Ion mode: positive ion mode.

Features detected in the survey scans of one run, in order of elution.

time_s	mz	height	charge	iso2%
679	169.978	1.4e1	-	-
680	154.990	2.2e1	-	-
680	507.270	1.1e1	-	-
680	153.009	6.1e0	-	-
680	563.202	6.1e0	-	-
681	159.964	9.5e0	-	-
681	101.014	7.7e0	-	-
681	153.992	7.5e0	-	-
681	337.271	8.1e0	-	-
682	579.280	3.3e1	-	-
682	287.633	1.3e1	-	-
683	115.971	2.8e1	-	-
683	117.959	9.1e0	-	-
683	753.196	2.0e0	-	-
683	335.257	3.6e1	-	-
683	366.380	1.1e1	-	-
683	156.962	7.0e0	-	-
683	109.514	4.1e0	-	-
684	139.990	3.7e1	-	-
684	158.001	8.1e0	-	-
684	144.985	7.1e0	-	-
684	223.997	6.0e0	-	-
684	171.992	9.1e0	-	-
684	523.334	7.1e0	-	-
685	130.009	7.1e0	-	-
685	178.985	4.1e0	-	-
685	403.151	4.1e0	-	-
685	169.980	1.1e1	-	-
685	495.175	3.0e0	-	-
685	520.737	2.0e0	-	-
686	635.208	1.5e1	-	-
686	412.221	1.0e1	-	-
686	287.125	7.8e0	-	-
686	241.886	2.3e1	-	-
686	102.086	2.5e0	-	-
687	140.994	2.1e1	-	-
687	112.958	1.2e1	-	-
687	144.978	5.1e0	-	-
687	186.957	3.4e1	-	-
687	479.301	2.9e1	-	-
687	112.519	1.8e1	-	-
687	101.006	5.1e0	-	-
687	221.053	2.0e0	-	-
688	111.984	1.8e1	-	-
688	633.192	1.4e1	-	-
688	258.893	1.0e1	-	-
688	178.990	6.1e0	-	-
688	213.883	6.1e0	-	-
688	147.962	5.7e0	-	-
689	579.291	3.4e1	-	-
689	102.124	6.1e0	-	-
689	563.192	5.1e0	-	-
690	154.987	2.0e1	-	-
690	110.521	7.1e0	-	-
690	102.033	5.1e0	-	-
690	100.011	1.1e1	-	-
690	113.518	3.0e0	-	-
691	111.518	3.1e1	-	-
691	467.115	7.1e0	-	-
691	142.962	6.1e0	-	-
691	109.972	3.0e0	-	-
691	172.962	3.0e0	-	-
692	337.273	1.7e1	-	-
692	113.018	1.6e1	-	-
692	128.954	3.0e1	-	-
692	101.504	5.1e0	-	-
692	102.091	4.1e0	-	-
693	143.958	2.7e1	-	-
693	507.257	7.1e0	-	-
693	542.326	5.1e0	-	-
693	113.014	1.5e1	-	-
693	619.238	9.1e0	-	-
693	269.167	2.0e0	-	-
694	184.985	3.0e1	-	-
694	469.241	2.3e1	-	-
694	112.515	1.7e1	-	-
694	412.208	7.1e0	-	-
695	138.974	5.4e0	-	-
695	110.959	3.0e0	-	-
695	335.265	3.5e1	-	-
695	100.511	3.2e1	-	-
695	469.230	2.5e1	-	-
695	117.965	8.6e0	-	-
695	287.109	5.1e0	-	-
696	111.984	1.9e1	-	-
696	112.519	1.4e1	-	-
696	188.976	4.1e0	-	-
696	452.246	1.1e1	-	-
696	158.002	1.0e1	-	-
696	505.254	9.6e0	-	-
697	130.965	2.1e1	-	-
697	128.953	3.2e1	-	-
697	110.523	4.1e0	-	-
697	195.990	3.0e0	-	-
698	282.908	6.9e0	-	-
698	114.074	4.1e0	-	-
698	560.202	6.1e0	-	-
699	241.889	2.6e1	-	-
699	213.885	4.1e0	-	-
700	236.166	3.0e0	-	-
700	407.170	3.0e0	-	-
700	313.913	6.1e0	-	-
700	139.023	5.1e0	-	-
701	184.986	3.6e1	-	-
701	171.999	8.3e0	-	-
701	114.020	5.7e0	-	-
701	109.526	2.0e0	-	-
701	165.989	1.1e1	-	-
701	171.141	3.9e0	-	-
702	489.264	2.4e1	-	-
702	144.987	9.1e0	-	-
702	100.960	4.1e0	-	-
703	522.320	2.4e1	-	-
703	100.016	1.1e1	-	-
703	523.287	1.1e1	-	-
703	170.091	4.1e0	-	-
703	522.723	2.5e0	-	-
703	126.961	6.2e0	-	-
704	354.940	3.0e0	-	-
704	101.067	7.1e0	-	-
704	124.958	7.1e0	-	-
704	102.093	6.1e0	-	-
705	115.965	2.8e1	-	-
705	169.985	6.1e0	-	-
705	101.013	4.1e0	-	-
705	279.235	1.5e1	-	-
705	156.985	1.2e1	-	-
705	261.230	8.6e0	-	-
705	256.917	6.1e0	-	-
706	478.287	5.1e0	-	-
706	188.982	5.1e0	-	-
706	128.955	2.9e1	-	-
706	243.883	1.6e1	-	-
706	433.232	6.1e0	-	-
706	146.980	5.8e0	-	-
706	479.171	2.0e0	-	-
707	117.965	1.3e1	-	-
707	496.340	1.1e1	-	-
707	126.964	7.1e0	-	-
707	621.433	2.0e0	-	-
707	143.964	2.7e1	-	-
707	140.996	2.3e1	-	-
707	286.904	3.0e0	-	-
708	353.272	2.3e1	-	-
708	280.239	8.1e0	-	-
708	109.020	5.1e0	-	-
708	143.959	3.4e1	-	-
708	165.989	1.5e1	-	-
709	101.071	1.4e1	-	-
709	112.964	7.6e0	-	-
710	616.459	6.9e0	-	-
710	101.965	5.1e0	-	-
710	100.013	1.3e1	-	-
711	113.019	1.5e1	-	-
711	270.886	6.1e0	-	-
711	256.931	5.1e0	-	-
711	100.954	5.1e0	-	-
711	163.987	4.1e0	-	-
711	114.025	3.0e0	-	-
712	105.955	3.0e0	-	-
713	279.229	9.1e0	-	-
713	507.282	6.0e0	-	-
713	157.088	3.0e0	-	-
714	128.952	2.3e1	-	-
714	467.356	1.1e1	-	-
714	496.355	8.1e0	-	-
714	109.529	4.2e0	-	-
714	423.334	2.6e1	-	-
714	101.506	5.6e0	-	-
714	112.109	3.3e0	-	-
715	437.350	5.1e0	-	-
715	102.093	3.0e0	-	-
715	336.290	2.8e1	-	-
715	291.251	1.9e1	-	-
715	468.391	1.9e1	-	-
715	117.962	1.3e1	-	-
715	459.324	1.0e1	-	-
715	102.504	5.1e0	-	-
715	256.924	5.1e0	-	-
715	179.070	2.0e0	-	-
716	130.966	2.2e1	-	-
716	126.975	6.1e0	-	-
716	415.302	1.8e1	-	-
716	111.981	1.4e1	-	-
717	182.971	2.5e1	-	-
717	149.028	3.0e0	-	-
717	616.451	5.1e0	-	-
718	115.966	2.2e1	-	-
718	455.319	1.2e1	-	-
718	446.328	1.1e1	-	-
718	397.352	9.7e0	-	-
718	128.951	2.2e1	-	-
718	142.990	1.7e1	-	-
718	577.381	9.1e0	-	-
719	169.978	8.1e0	-	-
719	274.856	5.1e0	-	-
719	167.993	5.1e0	-	-
719	101.009	9.1e0	-	-
719	503.343	6.1e0	-	-
720	459.333	1.5e1	-	-
720	322.293	9.1e0	-	-
720	425.373	7.1e0	-	-
720	114.019	4.1e0	-	-
720	511.374	7.1e0	-	-
720	100.962	6.8e0	-	-
721	440.365	3.7e1	-	-
721	572.451	7.1e0	-	-
721	102.513	4.1e0	-	-
721	557.171	2.0e0	-	-
721	445.313	3.2e1	-	-
721	243.891	1.6e1	-	-
721	427.141	4.1e0	-	-
721	111.899	2.0e0	-	-
722	507.254	9.1e0	-	-
722	313.917	7.1e0	-	-
722	371.278	2.8e1	-	-
722	380.334	2.8e1	-	-
722	393.322	1.0e1	-	-
722	112.974	6.6e0	-	-
723	102.127	9.1e0	-	-
723	529.408	8.1e0	-	-
723	245.873	7.1e0	-	-
723	101.505	7.1e0	-	-
723	163.990	3.0e0	-	-
724	165.984	1.4e1	-	-
725	379.311	3.2e1	-	-
725	577.415	5.1e0	-	-
725	110.518	4.1e0	-	-
725	100.952	4.1e0	-	-
725	423.331	2.6e1	-	-
725	291.256	1.6e1	-	-
725	402.289	1.1e1	-	-
725	110.527	6.6e0	-	-
726	129.960	4.1e0	-	-
726	163.990	3.0e0	-	-
726	261.225	6.1e0	-	-
726	110.960	4.1e0	-	-
727	128.952	2.0e1	-	-
727	159.971	9.5e0	-	-
727	256.924	8.1e0	-	-
727	155.970	5.6e0	-	-
728	437.341	9.8e0	-	-
728	144.984	9.1e0	-	-
728	158.002	7.1e0	-	-
728	522.359	2.1e1	-	-
729	137.967	1.0e1	-	-
729	130.007	7.1e0	-	-
729	573.470	3.0e0	-	-
729	142.991	1.3e1	-	-
729	433.248	1.0e1	-	-
729	109.026	5.1e0	-	-
729	102.008	4.9e0	-	-
730	140.994	2.2e1	-	-
730	178.992	6.1e0	-	-
730	124.965	7.1e0	-	-
731	113.014	2.1e1	-	-
731	101.074	1.1e1	-	-
731	579.291	1.0e1	-	-
731	109.021	3.0e0	-	-
731	148.976	3.0e0	-	-
731	299.877	2.0e0	-	-
732	484.390	3.4e1	-	-
732	380.327	2.6e1	-	-
732	415.303	2.3e1	-	-
732	358.269	1.1e1	-	-
732	100.956	5.1e0	-	-
733	143.963	3.1e1	-	-
733	349.305	1.7e1	-	-
733	102.509	5.3e0	-	-
733	469.369	3.0e0	-	-
733	160.965	3.0e0	-	-
733	102.085	2.0e0	-	-
733	437.350	8.1e0	-	-
734	125.968	9.7e0	-	-
734	101.511	9.1e0	-	-
734	154.960	7.8e0	-	-
734	102.034	6.1e0	-	-
734	141.989	2.2e1	-	-
735	100.009	1.0e1	-	-
735	242.885	7.1e0	-	-
735	100.961	7.1e0	-	-
736	340.365	1.4e1	-	-
736	114.015	7.1e0	-	-
736	103.961	4.1e0	-	-
736	427.309	3.0e0	-	-
736	140.955	8.1e0	-	-
736	110.950	7.1e0	-	-
737	101.506	8.1e0	-	-
737	327.257	1.2e1	-	-
738	140.999	2.6e1	-	-
738	223.990	2.1e1	-	-
738	144.985	1.2e1	-	-
738	156.997	7.2e0	-	-
738	148.981	2.0e0	-	-
738	165.988	2.5e1	-	-
738	243.889	2.0e1	-	-
738	100.013	1.4e1	-	-
738	354.921	4.1e0	-	-
739	493.322	5.1e0	-	-
739	113.514	3.0e0	-	-
739	262.143	4.1e0	-	-
739	130.011	3.0e0	-	-
739	126.975	3.0e0	-	-
739	366.372	3.0e0	-	-
740	436.712	2.0e0	-	-
740	112.518	2.5e1	-	-
740	102.511	5.1e0	-	-
740	336.336	4.1e0	-	-
740	291.884	3.0e0	-	-
740	166.946	3.0e0	-	-
741	145.956	1.5e1	-	-
741	424.386	5.1e0	-	-
741	308.883	3.0e0	-	-
741	170.971	3.0e0	-	-
742	100.958	7.1e0	-	-
742	149.026	6.1e0	-	-
742	102.127	6.1e0	-	-
743	142.993	1.5e1	-	-
743	182.974	2.9e1	-	-
743	108.961	8.1e0	-	-
743	130.018	5.1e0	-	-
743	539.410	3.0e0	-	-
744	327.247	9.1e0	-	-
745	241.890	2.7e1	-	-
745	113.018	1.9e1	-	-
745	169.972	1.0e1	-	-
745	839.501	4.1e0	-	-
745	149.994	5.1e0	-	-
746	108.964	5.1e0	-	-
746	196.000	5.1e0	-	-
746	128.953	2.1e1	-	-
746	165.989	1.2e1	-	-
746	366.357	4.1e0	-	-
747	223.994	1.8e1	-	-
747	185.988	4.1e0	-	-
747	433.212	5.0e0	-	-
748	213.881	7.1e0	-	-
749	130.008	7.1e0	-	-
749	124.960	6.1e0	-	-
750	117.964	1.4e1	-	-
750	101.070	8.8e0	-	-
750	140.955	1.2e1	-	-
750	100.963	7.1e0	-	-
750	285.923	3.0e0	-	-
751	159.970	9.1e0	-	-
751	102.090	5.1e0	-	-
751	539.411	4.1e0	-	-
751	149.026	2.2e1	-	-
751	381.085	5.1e0	-	-
751	149.961	4.3e0	-	-
751	122.960	2.0e0	-	-
752	145.927	8.4e0	-	-
752	131.937	3.0e0	-	-
752	366.363	3.0e0	-	-
752	117.958	7.1e0	-	-
752	124.952	4.1e0	-	-
753	102.123	7.1e0	-	-
753	434.332	2.0e0	-	-
754	149.024	1.9e1	-	-
754	101.076	1.2e1	-	-
754	129.961	4.1e0	-	-
755	241.886	2.8e1	-	-
755	154.967	1.3e1	-	-
755	112.966	7.1e0	-	-
755	165.987	1.6e1	-	-
755	469.380	5.1e0	-	-
755	408.355	3.0e0	-	-
755	112.087	2.0e0	-	-
756	561.391	5.1e0	-	-
756	283.902	2.0e0	-	-
756	113.969	3.4e1	-	-
756	101.010	8.1e0	-	-
756	539.417	4.1e0	-	-
757	473.349	2.0e1	-	-
757	438.383	6.1e0	-	-
757	142.952	3.0e0	-	-
757	522.357	3.2e1	-	-
757	183.964	4.1e0	-	-
757	140.477	3.0e0	-	-
757	276.879	3.0e0	-	-
758	468.385	1.7e1	-	-
758	158.006	1.1e1	-	-
758	113.518	3.1e0	-	-
759	113.016	2.8e1	-	-
759	429.325	2.4e1	-	-
759	101.069	1.2e1	-	-
759	114.974	6.1e0	-	-
759	102.092	4.1e0	-	-
760	142.993	1.2e1	-	-
760	109.520	5.1e0	-	-
760	111.611	4.1e0	-	-
760	101.508	1.1e1	-	-
761	146.985	5.1e0	-	-
761	153.956	5.1e0	-	-
761	117.935	4.1e0	-	-
761	119.959	3.0e0	-	-
761	241.888	3.1e1	-	-
761	243.888	2.3e1	-	-
761	108.962	4.1e0	-	-
761	495.824	2.0e0	-	-
